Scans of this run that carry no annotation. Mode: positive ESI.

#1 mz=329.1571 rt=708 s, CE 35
80.0231 3
95.0466 3
97.0647 4
98.9839 100
123.0413 17
123.0802 5
125.0207 4
137.0570 7
138.0650 3
165.0517 3
181.0834 5
183.0624 12
197.0781 8
255.1199 8

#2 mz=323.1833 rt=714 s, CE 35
67.0540 39
71.0488 35
81.0697 33
95.0489 37
95.0851 79
97.0645 89
109.0645 78
111.0802 46
123.0415 51
123.0802 64
130.0496 41
137.0958 61
153.0908 52
323.1827 100

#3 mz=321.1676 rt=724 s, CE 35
69.0697 10
74.9306 11
95.0853 14
97.0645 25
109.0646 12
109.1010 16
111.0437 16
111.0801 17
113.0013 10
113.9528 11
121.1012 10
123.0801 25
137.0957 12
321.1672 100

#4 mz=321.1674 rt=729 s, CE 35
95.0852 19
97.0647 27
99.0439 13
109.0645 25
111.0801 18
113.0596 12
119.0855 13
121.1011 21
123.0804 24
133.1006 12
135.0804 14
137.0963 18
301.0928 12
321.1671 100

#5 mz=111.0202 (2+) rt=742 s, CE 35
42.0337 8
43.0177 100
55.0177 10
55.0541 47
79.0540 7
81.0696 8
83.0490 8
83.0853 8
88.0040 11
88.5030 12
91.0540 14
93.0696 24
95.0489 14
115.9638 10

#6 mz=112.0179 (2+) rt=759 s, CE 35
42.0337 24
43.0177 28
79.4977 13
88.5030 100
89.0017 18
97.5081 9
116.9617 44
117.9592 9
134.9724 9
149.5939 10
149.6023 15
149.6129 23
149.6227 19
149.6313 9

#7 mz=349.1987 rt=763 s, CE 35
93.0699 11
95.0853 23
97.0645 19
99.0438 24
101.0595 13
109.0645 20
109.1011 11
119.0851 13
121.1009 15
123.0802 39
137.0957 13
139.0751 12
149.0956 13
349.1983 100

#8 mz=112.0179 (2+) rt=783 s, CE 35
42.0337 18
43.0177 28
44.0211 9
55.0541 10
56.0574 10
79.4977 12
84.0806 9
88.5030 100
89.0018 17
94.0732 13
98.0071 8
100.0110 13
116.9617 51
134.9725 7

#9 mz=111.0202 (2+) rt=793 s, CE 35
43.0177 100
55.0177 11
55.0540 49
81.0697 6
83.0489 8
83.0853 8
88.5029 16
91.0540 15
93.0696 28
95.0489 13
115.9638 7
116.9617 8
149.6136 8
149.6235 7

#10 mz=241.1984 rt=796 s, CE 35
43.0177 3
55.0540 2
57.0697 3
69.0697 2
75.0259 100
81.0697 3
93.0364 89
95.0853 3
115.0571 9
116.0524 6
121.1009 2
123.0802 3

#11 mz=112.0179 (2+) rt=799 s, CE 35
42.0337 21
43.0177 32
44.0211 11
55.0541 6
69.4743 7
79.4976 17
88.5029 100
89.0017 15
89.0046 7
94.0732 8
97.5081 9
100.0110 7
116.9616 49
117.9593 7

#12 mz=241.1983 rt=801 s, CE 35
43.0177 3
67.0540 2
69.0697 3
75.0258 100
77.0415 2
81.0696 2
93.0364 88
95.0853 4
115.0571 9
116.0524 6
119.0520 2
121.1009 2
123.0802 3

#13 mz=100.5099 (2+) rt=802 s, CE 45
42.0337 8
43.0177 100
58.0286 3
60.0442 88

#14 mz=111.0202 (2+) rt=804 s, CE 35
43.0177 100
55.0177 10
55.0541 49
79.0540 7
81.0696 6
83.0489 7
83.0853 11
88.0041 9
88.5029 16
91.0540 14
93.0696 25
95.0489 12
113.9634 6
116.9617 7

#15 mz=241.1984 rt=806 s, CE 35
43.0177 4
75.0259 100
77.0415 2
81.0696 3
93.0364 93
95.0853 3
115.0571 10
116.0524 7
121.1009 2
123.0802 2

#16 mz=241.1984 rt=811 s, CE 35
43.0177 2
75.0258 100
81.0696 2
93.0364 85
95.0852 2
115.0571 10
116.0523 6

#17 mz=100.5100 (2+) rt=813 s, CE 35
42.0337 4
43.0177 48
59.0602 4
60.0442 100

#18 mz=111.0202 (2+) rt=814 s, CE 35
42.0337 7
43.0177 100
55.0177 9
55.0541 49
69.0696 8
79.0540 8
81.0696 8
83.0853 7
88.0041 8
88.5030 21
91.0540 13
93.0696 27
95.0489 12
116.9617 6

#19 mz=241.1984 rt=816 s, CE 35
43.0177 2
75.0259 100
93.0364 89
95.0853 2
115.0571 10
116.0524 6

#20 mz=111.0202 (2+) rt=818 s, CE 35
43.0177 100
55.0176 9
55.0541 49
69.0333 6
69.0697 5
79.0540 8
81.0696 9
83.0488 7
83.0853 7
88.5030 9
91.0540 15
93.0696 27
95.0488 12
178.2886 5

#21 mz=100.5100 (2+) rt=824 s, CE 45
42.0337 9
43.0177 100
58.0285 3
59.0602 3
60.0442 87

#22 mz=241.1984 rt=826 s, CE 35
43.0177 2
75.0259 100
93.0364 84
95.0853 2
115.0571 11
116.0524 6
119.0521 2

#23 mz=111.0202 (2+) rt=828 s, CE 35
42.0337 6
43.0177 100
55.0176 8
55.0541 44
69.0697 6
79.0539 7
81.0697 6
83.0489 6
83.0854 8
88.5029 15
91.0540 17
93.0696 27
95.0488 14
116.9617 9

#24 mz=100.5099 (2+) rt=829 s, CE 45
42.0337 8
43.0177 100
58.0286 3
59.0602 3
60.0442 83

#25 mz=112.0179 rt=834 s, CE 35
42.0337 100
43.0177 99
44.0211 41
55.0050 27
56.0575 34
58.9056 27
89.0016 48
101.8846 39

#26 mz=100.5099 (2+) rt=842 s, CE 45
42.0337 8
43.0177 100
58.0285 3
59.0602 3
60.0442 83

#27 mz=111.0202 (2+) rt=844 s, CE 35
43.0177 100
55.0177 7
55.0540 47
77.0384 6
79.0539 7
81.0696 8
83.0489 8
83.0853 10
88.0040 6
88.5029 14
91.0540 16
93.0696 27
95.0489 12
113.9634 7

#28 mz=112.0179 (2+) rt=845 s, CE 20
42.0337 12
43.0177 5
43.4483 4
71.0490 6
79.4976 9
88.5029 100
89.0019 10
97.5081 10
100.0109 19
116.9617 23
144.6436 4
149.6113 5
149.6178 6
178.2875 4

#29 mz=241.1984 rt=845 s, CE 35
69.0697 2
75.0259 100
81.0697 2
93.0364 80
95.0853 3
115.0571 15
116.0524 6
119.0520 2
213.1665 3

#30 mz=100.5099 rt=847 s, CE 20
43.0177 14
59.0602 2
60.0442 100

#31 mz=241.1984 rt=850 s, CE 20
75.0259 100
93.0365 78
95.0853 2
109.1010 2
115.0572 5
116.0524 6
121.1010 2
123.0802 2
200.2006 15
213.1667 4
241.1979 32

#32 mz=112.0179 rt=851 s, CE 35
41.0385 34
42.0337 97
43.0177 100
51.9018 26
54.0337 28
54.9071 27
70.0650 34
80.9669 27
84.0807 27

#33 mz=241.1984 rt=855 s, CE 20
75.0258 100
81.0697 2
93.0364 79
95.0852 3
109.1008 3
115.0571 5
116.0523 6
121.1009 2
200.2004 2
213.1666 3
241.1980 32

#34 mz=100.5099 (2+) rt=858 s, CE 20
43.0177 12
59.0602 4
60.0442 100

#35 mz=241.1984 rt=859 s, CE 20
75.0258 100
93.0364 80
95.0852 2
109.1009 2
115.0571 5
116.0523 6
121.1009 2
123.0802 2
213.1667 4
241.1981 29

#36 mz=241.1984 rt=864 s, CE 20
75.0258 100
81.0696 2
93.0364 88
95.0853 3
109.1008 4
113.0594 3
115.0571 9
116.0523 6
121.1008 5
123.0801 3
129.0727 3
200.2005 3
213.1665 5
241.1979 49

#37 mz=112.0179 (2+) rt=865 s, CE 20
42.0337 23
43.0178 10
71.0490 10
79.4976 16
88.5029 100
89.0017 13
89.0047 9
94.0729 8
98.0070 7
100.0108 23
116.9617 20
149.6049 14
149.6178 19
178.2857 11

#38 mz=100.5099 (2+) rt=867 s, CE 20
43.0177 13
59.0602 4
60.0442 100

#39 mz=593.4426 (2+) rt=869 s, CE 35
85.1010 11
87.0438 12
89.0595 92
97.0645 10
102.0672 13
117.0908 12
123.0801 17
124.0803 10
133.0856 100
149.6072 13
149.6178 13
177.1119 36
184.0735 10
255.1202 14

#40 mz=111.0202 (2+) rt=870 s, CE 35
42.0337 6
43.0177 100
55.0177 8
55.0540 49
69.0697 6
77.0383 6
79.0540 10
81.0697 7
83.0853 13
88.5030 12
91.0540 14
93.0696 25
95.0489 13
116.9616 6

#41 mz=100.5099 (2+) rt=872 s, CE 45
42.0337 8
43.0177 100
55.0541 3
58.0286 5
59.0602 7
60.0442 78

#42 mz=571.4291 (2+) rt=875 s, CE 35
85.1009 10
87.0438 14
89.0595 100
97.0645 9
102.0673 13
109.1010 11
117.0907 9
123.0413 13
123.0802 19
131.0699 9
133.0856 79
149.6149 9
177.1119 27
184.0730 13

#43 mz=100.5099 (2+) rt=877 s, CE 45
42.0337 10
43.0177 100
55.0541 4
58.0286 5
59.0490 2
59.0602 8
60.0442 81

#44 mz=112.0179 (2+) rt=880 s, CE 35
42.0337 26
43.0177 40
43.0540 11
44.0211 19
55.0541 11
79.4978 10
88.5029 100
92.2653 11
96.0523 13
106.4359 10
116.9617 58
149.6148 12
178.2886 14
205.4787 11

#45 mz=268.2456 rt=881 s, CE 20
73.0467 4
75.0259 5
91.0572 3
93.0365 2
194.0090 100
245.2292 2

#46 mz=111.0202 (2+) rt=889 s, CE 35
42.0337 6
43.0177 100
55.0177 8
55.0541 47
69.0696 5
79.0540 8
81.0696 7
83.0489 5
83.0853 7
88.5029 12
91.0540 16
93.0696 26
95.0488 12
116.9618 5

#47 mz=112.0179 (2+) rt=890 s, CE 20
42.0337 22
43.0177 22
43.2944 8
71.0490 20
79.4978 10
83.5946 7
88.5030 100
94.0731 11
100.0109 25
100.8891 7
116.9618 29
149.6107 12
149.6173 7
207.2597 7

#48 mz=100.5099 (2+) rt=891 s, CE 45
42.0337 11
43.0177 100
55.0541 5
58.0286 7
59.0602 12
60.0442 73

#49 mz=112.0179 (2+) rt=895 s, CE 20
42.0337 19
43.0177 14
50.7274 5
52.4673 5
55.3209 4
71.0490 9
79.4976 13
88.5029 100
89.0018 9
90.1514 4
94.0730 9
100.0110 22
116.9616 22
149.6127 5

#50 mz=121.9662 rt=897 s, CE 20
122.0962 100

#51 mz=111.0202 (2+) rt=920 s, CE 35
43.0177 100
55.0177 9
55.0540 46
70.0649 11
79.0540 9
81.0697 7
83.0853 7
88.5030 7
91.0540 15
93.0696 25
95.0489 11
149.6032 7
149.6137 9
149.6233 6

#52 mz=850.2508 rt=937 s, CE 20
299.0612 28
355.0692 99
356.0700 85
357.0673 80
358.0680 28
371.1004 100
372.1011 83
373.0984 76
374.0985 27
429.0881 34
430.0887 41
431.0862 39
446.1196 31
447.1176 33

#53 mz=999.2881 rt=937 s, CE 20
299.0617 30
355.0696 99
356.0702 46
357.0675 41
359.0280 16
371.1008 100
372.1015 45
373.0990 41
429.0885 61
430.0891 37
431.0867 44
445.1197 32
446.1204 22
447.1182 24

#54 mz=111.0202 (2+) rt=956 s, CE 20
42.0337 5
43.0177 100
55.0176 6
55.0541 31
67.0541 5
69.0697 8
70.0648 6
81.0697 9
83.0490 15
83.0853 14
88.0041 5
88.5029 8
91.0539 9
93.0696 60

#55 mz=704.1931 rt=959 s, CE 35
73.0467 20
91.0572 16
149.0446 7
223.0634 42
225.0427 19
281.0507 17
285.0093 39
299.0614 48
341.0170 12
355.0692 100
356.0695 9
359.0276 32
429.0877 9
495.2646 6

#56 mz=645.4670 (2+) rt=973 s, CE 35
89.0595 96
95.0853 11
97.1010 9
102.0673 10
109.1010 22
111.1166 10
117.0908 15
123.0802 11
123.1165 16
131.0702 8
133.0856 100
151.1478 10
177.1120 39
585.4846 8

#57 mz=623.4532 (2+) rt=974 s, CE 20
89.0594 24
133.0855 39
177.1119 24
221.1381 22
229.6515 11
251.6642 12
313.3101 15
357.3360 12
502.8138 19
606.6261 14
614.9385 100
615.4402 12
623.4525 79
784.4896 11

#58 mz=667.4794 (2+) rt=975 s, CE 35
89.0595 90
97.1011 12
109.1009 13
117.0908 14
123.0802 14
123.1165 13
131.0701 10
133.0856 100
149.5961 10
149.6059 19
149.6158 25
149.6257 14
177.1119 34
631.3889 10

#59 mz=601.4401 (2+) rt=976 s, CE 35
85.1010 10
87.0439 15
89.0595 95
97.1010 8
102.0673 12
117.0908 13
123.0803 8
124.0804 7
131.0700 8
133.0857 100
149.6070 8
149.6171 8
177.1120 38
221.1379 7

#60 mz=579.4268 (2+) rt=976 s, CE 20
89.0594 23
133.0855 31
177.1118 26
199.1248 16
221.1380 26
313.3099 14
341.7761 12
450.2743 23
458.7875 20
570.9125 100
571.4143 39
579.4245 51
696.4363 10
740.4624 11

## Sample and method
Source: Homo sapiens
Instrument: Thermo Orbitrap Fusion Lumos Tribrid
Method: reversed-phase positive mode
Treatment: rapamycin (mTOR inhibitor)
Material: CAR-T cells
Health: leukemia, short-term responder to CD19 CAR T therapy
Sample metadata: outcome: Short term responders
Project: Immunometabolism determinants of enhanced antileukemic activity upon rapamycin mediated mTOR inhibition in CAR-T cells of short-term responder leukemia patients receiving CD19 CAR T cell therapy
